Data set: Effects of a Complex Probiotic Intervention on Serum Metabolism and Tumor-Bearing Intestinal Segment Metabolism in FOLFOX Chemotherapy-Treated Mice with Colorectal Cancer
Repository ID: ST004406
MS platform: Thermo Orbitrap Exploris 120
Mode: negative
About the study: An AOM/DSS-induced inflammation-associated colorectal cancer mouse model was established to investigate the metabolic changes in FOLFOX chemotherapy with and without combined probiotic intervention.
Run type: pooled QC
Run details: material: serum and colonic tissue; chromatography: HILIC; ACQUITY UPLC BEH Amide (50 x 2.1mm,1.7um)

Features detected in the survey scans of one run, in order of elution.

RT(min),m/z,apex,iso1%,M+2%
3.92,444.025,2.1e5,-,-
3.92,296.037,1.8e5,-,-
3.92,255.059,1.8e5,-,-
3.92,555.038,1.7e5,-,-
3.92,370.014,1.7e5,-,-
3.92,380.971,1.6e5,-,-
3.92,399.979,1.5e5,-,-
3.93,306.075,1.6e6,-,-
3.93,219.061,1.5e6,-,-
3.93,171.006,1.1e6,-,-
3.93,226.995,1.0e6,5,-
3.93,202.035,9.2e5,-,-
3.93,158.045,2.0e5,-,-
3.93,405.031,1.8e5,-,-
3.93,310.854,1.7e5,-,-
3.93,582.073,1.5e5,-,-
3.94,191.019,1.9e6,-,-
3.94,353.076,1.5e6,10,-
3.94,323.027,1.4e6,10,-
3.94,260.088,1.0e6,9,-
3.94,307.114,7.1e5,-,-
3.94,226.011,4.6e5,-,-
3.94,320.055,4.1e5,-,-
3.94,244.022,3.5e5,-,-
3.94,680.072,3.4e5,-,-
3.94,560.139,2.5e5,-,-
3.94,375.058,2.1e5,-,-
3.94,580.131,1.6e5,-,-
3.94,247.993,1.6e5,-,-
3.95,257.006,9.3e5,8,-
3.95,194.905,7.2e5,-,-
3.95,217.002,6.7e5,8,-
3.95,343.068,4.8e5,-,-
3.95,244.141,4.1e5,-,-
3.95,96.969,4.1e5,-,-
3.95,558.063,2.2e5,-,-
3.95,330.996,2.0e5,-,-
3.95,315.011,1.8e5,-,-
3.95,132.995,1.8e5,-,-
3.95,209.975,1.7e5,-,-
3.97,288.949,9.9e5,-,-
3.97,210.972,7.5e5,-,-
3.97,331.043,5.2e5,-,-
3.97,270.938,3.5e5,-,-
3.97,367.019,3.2e5,-,-
3.97,385.029,3.0e5,-,-
3.97,287.952,2.6e5,-,-
3.97,282.974,2.6e5,-,-
3.97,312.855,2.5e5,-,-
3.97,313.003,2.1e5,-,-
3.97,306.856,1.6e5,-,-
3.98,354.973,6.6e5,-,-
3.98,356.004,5.7e5,-,-
3.98,419.053,4.7e5,-,-
3.98,324.962,4.0e5,-,-
3.98,420.994,4.0e5,-,-
3.98,118.942,3.3e5,-,-
3.98,130.014,1.7e5,-,-
3.98,174.004,1.5e5,-,-
3.99,275.021,2.8e5,-,-
3.99,217.908,1.7e5,-,-
3.99,315.864,1.6e5,-,-
4.00,97.959,1.7e6,-,-
4.00,236.883,1.2e6,-,-
4.00,254.893,9.3e5,-,-
4.00,79.957,7.3e5,-,-
4.00,156.926,6.6e5,-,-
4.00,198.927,3.9e5,-,-
4.00,176.933,3.7e5,-,-
4.00,175.936,3.5e5,-,-
4.00,294.889,3.5e5,-,-
4.00,276.875,2.6e5,-,-
4.00,316.859,2.5e5,-,-
4.00,178.912,2.4e5,-,-
4.00,635.062,2.3e5,-,-
4.00,390.860,2.1e5,-,-
4.00,197.921,2.1e5,-,-
4.00,1116.222,1.9e5,-,-
4.00,238.879,1.7e5,-,-
4.01,661.088,6.4e5,-,-
4.01,563.121,5.4e5,-,-
4.01,198.918,4.8e5,-,-
4.01,196.910,1.5e5,-,-
4.02,232.882,1.9e6,-,-
4.02,259.838,1.2e6,-,-
4.02,314.863,9.5e5,-,-
4.02,218.904,9.1e5,-,-
4.02,434.826,6.9e5,-,-
4.02,330.850,6.8e5,-,-
4.02,450.800,6.1e5,-,-
4.02,330.840,5.9e5,-,-
4.02,412.843,5.1e5,-,-
4.02,179.882,3.4e5,-,-
4.02,316.871,2.6e5,-,-
4.02,434.810,2.4e5,-,-
4.02,234.879,2.2e5,-,-
4.02,428.817,2.2e5,-,-
4.02,452.796,2.0e5,-,-
4.02,220.938,2.0e5,-,-
4.04,239.991,1.5e6,-,-
4.04,456.806,1.2e6,-,-
4.04,472.780,1.1e6,-,-
4.04,606.072,7.9e5,18,-
4.04,224.980,7.3e5,-,-
4.04,196.885,5.8e5,-,-
4.04,570.746,3.4e5,-,-
4.04,488.754,2.8e5,-,-
4.04,354.827,2.6e5,-,-
4.05,288.986,5.3e5,-,-
4.05,200.944,5.0e5,-,-
4.05,238.890,4.1e5,-,-
4.05,178.962,2.8e5,-,-
4.05,118.941,2.5e5,-,-
4.05,208.952,2.5e5,-,-
4.05,181.937,2.3e5,-,-
4.05,218.943,2.1e5,-,-
4.05,178.950,1.6e5,-,-
4.05,274.103,1.6e5,-,-
4.05,251.979,1.5e5,-,-
4.06,251.957,1.2e6,-,-
4.06,444.021,7.1e5,-,-
4.06,226.995,5.2e5,-,-
4.06,337.033,3.7e5,-,-
4.06,312.854,3.3e5,-,-
4.06,324.962,2.9e5,-,-
4.06,196.894,2.7e5,-,-
4.06,210.910,2.4e5,-,-
4.06,309.855,2.4e5,-,-
4.06,253.915,2.4e5,-,-
4.06,310.853,2.3e5,-,-
4.06,330.969,2.2e5,-,-
4.06,347.038,2.1e5,-,-
4.06,306.856,2.1e5,-,-
4.06,288.887,1.7e5,-,-
4.06,177.003,1.6e5,-,-
4.06,311.855,1.6e5,-,-
4.06,466.003,1.6e5,-,-
4.07,453.006,1.9e6,-,-
4.07,266.957,1.6e6,-,-
4.07,432.983,1.1e6,-,-
4.07,153.990,9.8e5,-,-
4.07,290.966,9.7e5,-,-
4.07,488.056,7.0e5,-,-
4.07,468.980,5.0e5,-,-
4.07,550.973,5.0e5,-,-
4.07,257.006,4.4e5,-,-
4.07,680.120,3.7e5,-,-
4.07,474.989,3.2e5,-,-
4.07,384.983,3.0e5,-,-
4.07,572.957,2.7e5,-,-
4.07,323.988,2.5e5,-,-
4.07,566.948,1.7e5,-,-
4.07,243.985,1.7e5,-,-
4.07,359.053,1.4e5,-,-
4.08,505.072,8.5e5,-,-
4.08,338.987,7.8e5,-,-
4.08,274.056,7.6e5,-,-
4.08,268.915,5.8e5,-,-
4.08,497.065,5.0e5,-,-
4.08,418.036,4.5e5,-,-
4.08,268.973,4.3e5,-,-
4.08,563.076,4.2e5,-,-
4.08,115.003,3.9e5,-,-
4.08,315.011,2.8e5,-,-
4.08,445.036,2.7e5,-,-
4.08,656.109,2.5e5,-,-
4.08,513.038,2.4e5,-,-
4.08,428.058,2.3e5,-,-
4.08,290.098,1.9e5,-,-
4.08,361.016,1.8e5,-,-
4.08,436.050,1.5e5,-,-
4.09,258.985,9.7e5,-,-
4.09,261.001,8.1e5,-,-
4.09,287.016,7.1e5,8,-
4.09,341.003,6.0e5,-,-
4.09,399.009,3.0e5,-,-
4.09,420.009,2.8e5,-,-
4.09,240.975,2.5e5,-,-
4.09,242.990,2.4e5,-,-
4.09,303.011,2.4e5,-,-
4.09,246.967,2.4e5,-,-
4.09,343.018,2.2e5,30,-
4.09,270.930,2.2e5,-,-
4.09,288.939,1.5e5,-,-
4.09,457.013,1.4e5,-,-
4.10,301.032,1.3e6,8,-
4.10,165.019,8.5e5,-,-
4.10,613.138,4.8e5,-,-
4.10,404.045,4.3e5,14,-
4.10,487.095,4.3e5,-,-
4.10,290.954,2.1e5,-,-
4.10,192.987,1.7e5,-,-
4.10,250.993,1.5e5,-,-
4.10,255.983,1.5e5,-,-
4.12,319.042,1.9e6,8,-
4.12,99.006,3.8e5,-,-
4.12,326.978,3.5e5,-,-
4.12,253.009,3.2e5,-,-
4.12,334.124,1.6e5,-,-
4.12,270.001,1.5e5,-,-
4.13,566.121,1.4e6,23,9
4.13,216.135,6.1e5,-,-
4.13,303.082,5.0e5,-,-
4.13,401.024,2.9e5,-,-
4.13,588.104,2.4e5,-,-
4.13,134.017,2.4e5,-,-
4.13,282.557,1.6e5,-,-
4.14,319.006,4.0e5,-,-
4.14,210.991,3.1e5,-,-
4.14,210.028,2.4e5,-,-
4.14,459.030,2.2e5,-,-
4.14,225.062,1.9e5,-,-
4.14,368.998,1.8e5,-,-
4.14,348.959,1.7e5,-,-
4.14,607.182,1.5e5,-,-
4.15,138.980,1.8e6,-,-
4.15,323.028,1.2e6,10,-
4.15,429.054,9.6e5,-,-
4.15,291.082,6.3e5,-,-
4.15,228.975,5.8e5,-,-
4.15,459.064,5.8e5,-,-
4.15,298.069,4.8e5,-,-
4.15,311.014,4.5e5,-,-
4.15,604.208,3.8e5,29,-
4.15,260.040,3.5e5,-,-
4.15,211.001,3.0e5,-,-
4.15,565.046,3.0e5,-,-
4.15,313.990,2.9e5,-,-
4.15,329.029,1.9e5,-,-
4.15,312.058,1.8e5,-,-
4.15,246.986,1.8e5,-,-
4.15,216.957,1.6e5,-,-
4.16,246.061,8.0e5,-,-
4.16,284.017,8.0e5,-,-
4.16,306.075,7.7e5,12,-
4.16,365.998,7.0e5,-,-
4.16,362.049,4.9e5,-,-
4.16,228.051,4.5e5,-,-
4.16,236.987,3.7e5,-,-
4.16,547.119,3.0e5,-,-
4.16,232.129,2.5e5,-,-
4.16,305.044,2.1e5,-,-
4.16,285.001,1.9e5,-,-
4.16,226.011,1.9e5,-,-
4.16,241.001,1.8e5,-,-
4.16,309.039,1.5e5,-,-
4.17,285.996,7.9e5,-,-
4.17,218.030,7.8e5,-,-
4.17,359.063,6.2e5,-,-
4.17,236.022,3.0e5,-,-
4.17,435.047,2.6e5,-,-
4.17,174.040,1.9e5,-,-
4.17,375.037,1.8e5,-,-
4.17,453.074,1.5e5,-,-
4.17,272.088,1.5e5,-,-
4.18,445.052,7.3e5,-,-
4.18,157.014,3.5e5,-,-
4.18,361.066,2.9e5,-,-
4.18,382.051,1.7e5,-,-
4.18,243.038,1.5e5,-,-
4.20,300.048,1.9e6,9,2
4.20,330.995,5.3e5,-,-
4.20,446.070,5.3e5,-,-
4.20,244.022,4.7e5,-,-
4.20,652.079,4.4e5,-,-
4.20,313.003,4.2e5,-,-
4.20,132.995,4.0e5,-,-
4.20,325.536,2.1e5,-,-
4.20,281.978,1.8e5,-,-
4.20,314.964,1.6e5,-,-
4.20,283.027,1.5e5,-,-
4.21,369.020,5.8e5,11,-
4.21,209.975,3.8e5,-,-
4.21,147.029,3.0e5,-,-
4.21,376.042,2.8e5,-,-
4.21,243.027,2.6e5,-,-
4.21,331.042,2.4e5,-,-
4.22,132.030,9.6e5,-,-
4.22,146.045,4.3e5,-,-
4.22,199.001,3.9e5,-,-
4.22,190.035,2.7e5,-,-
4.22,383.014,2.2e5,-,-
4.22,274.032,2.0e5,-,-
4.22,101.980,2.0e5,-,-
4.22,110.970,1.5e5,-,-
4.23,194.905,8.8e5,-,-
4.23,204.014,7.3e5,-,-
4.23,254.014,5.4e5,-,-
4.23,145.014,4.5e5,-,-
4.23,173.965,3.2e5,-,-
4.23,366.926,3.0e5,22,-
4.23,273.156,2.3e5,-,-
4.23,200.965,2.2e5,-,-
4.23,143.991,1.9e5,-,-
4.23,290.944,1.8e5,-,-
4.23,172.957,1.7e5,-,-
4.23,625.159,1.6e5,-,-
4.23,271.999,1.5e5,-,-
4.24,210.972,1.4e6,-,-
4.24,282.974,6.1e5,-,-
4.24,281.014,4.4e5,9,-
4.24,146.965,4.2e5,-,-
4.24,262.953,4.1e5,-,-
4.24,384.032,3.4e5,-,-
4.24,235.953,3.4e5,-,-
4.24,243.061,2.3e5,-,-
4.24,302.146,2.3e5,-,-
4.24,272.882,2.0e5,-,-
4.25,205.035,4.0e5,-,-
4.25,289.948,3.2e5,-,-
4.25,154.062,2.6e5,-,-
4.25,211.996,1.9e5,-,-
4.25,350.987,1.9e5,-,-
4.25,315.023,1.5e5,-,-
4.25,195.905,1.5e5,-,-
4.26,117.019,1.2e6,-,-
4.26,482.101,7.3e5,-,-
4.26,651.095,4.9e5,21,-
4.26,161.009,3.6e5,-,-
4.26,297.069,3.6e5,-,-
4.28,166.975,9.8e5,-,-
4.28,196.975,6.9e5,-,-
4.28,247.056,5.4e5,-,-
4.28,229.046,3.1e5,-,-
4.28,242.990,2.0e5,-,-
4.29,426.021,1.8e6,13,2
4.29,270.938,7.1e5,-,-
4.29,287.952,6.7e5,-,-
4.29,338.065,3.7e5,-,-
4.29,448.003,2.7e5,-,-
4.29,269.942,2.0e5,-,-
4.29,198.954,1.5e5,-,-
4.29,273.001,1.5e5,-,-
4.30,274.140,4.4e5,-,-
4.30,384.993,2.5e5,-,-
4.30,324.972,2.2e5,-,-
4.30,235.008,2.1e5,-,-
4.30,196.894,1.7e5,-,-
4.30,348.915,1.6e5,-,-
4.30,288.995,1.5e5,-,-
4.31,310.956,1.6e6,-,-
4.31,232.952,1.6e6,-,-
4.31,317.027,1.5e6,-,-
4.31,244.969,1.1e6,-,-
4.31,322.043,9.1e5,12,-
4.31,254.899,7.8e5,-,-
4.31,310.929,7.4e5,-,-
4.31,158.993,6.9e5,-,-
4.31,214.941,6.7e5,-,-
4.31,176.956,2.9e5,-,-
4.31,581.085,2.7e5,-,-
4.31,252.942,2.3e5,-,-
4.31,274.933,2.2e5,-,-
4.31,258.959,1.8e5,-,-
4.31,370.923,1.7e5,-,-
4.31,332.938,1.5e5,-,-
4.31,436.986,1.5e5,-,-
4.32,628.068,1.7e5,-,-
4.33,289.032,1.4e6,9,-
4.33,202.119,2.8e5,-,-
4.35,362.049,1.4e6,11,-
4.35,189.003,1.1e6,-,-
4.35,341.024,4.4e5,-,-
4.36,289.114,7.8e5,-,-
4.36,217.002,7.3e5,-,-
4.36,384.031,2.0e5,-,-
4.36,311.096,1.7e5,-,-
4.37,293.996,7.1e5,-,-
4.37,610.111,6.2e5,23,-
4.37,371.973,1.7e5,-,-
4.38,201.025,1.0e6,-,-
4.38,640.138,5.6e5,18,-
4.38,337.039,2.7e5,-,-
4.39,372.969,6.9e5,14,-
4.39,447.061,4.3e5,-,-
4.39,446.140,3.9e5,-,-
4.40,579.025,3.2e5,-,-
4.40,343.999,2.1e5,-,-
4.40,385.006,1.9e5,-,-
4.40,545.039,1.6e5,-,-
4.40,260.974,1.5e5,-,-
4.41,292.946,3.5e5,-,-
4.41,258.037,3.1e5,-,-
4.41,87.008,2.7e5,-,-
4.41,685.108,1.8e5,-,-
4.41,541.033,1.7e5,-,-
4.41,336.999,1.7e5,-,-
4.41,370.999,1.5e5,-,-
4.43,519.050,1.6e6,14,-
4.43,415.003,1.2e6,-,-
4.43,378.980,9.9e5,9,-
4.43,347.001,9.5e5,9,-
4.43,476.957,8.7e5,-,-
4.43,349.016,5.5e5,-,-
4.43,523.056,5.0e5,21,12
4.43,394.954,3.8e5,-,-
4.43,492.931,3.4e5,-,-
4.43,639.009,2.4e5,-,-
4.43,498.939,2.4e5,-,-
4.43,416.964,2.4e5,-,-
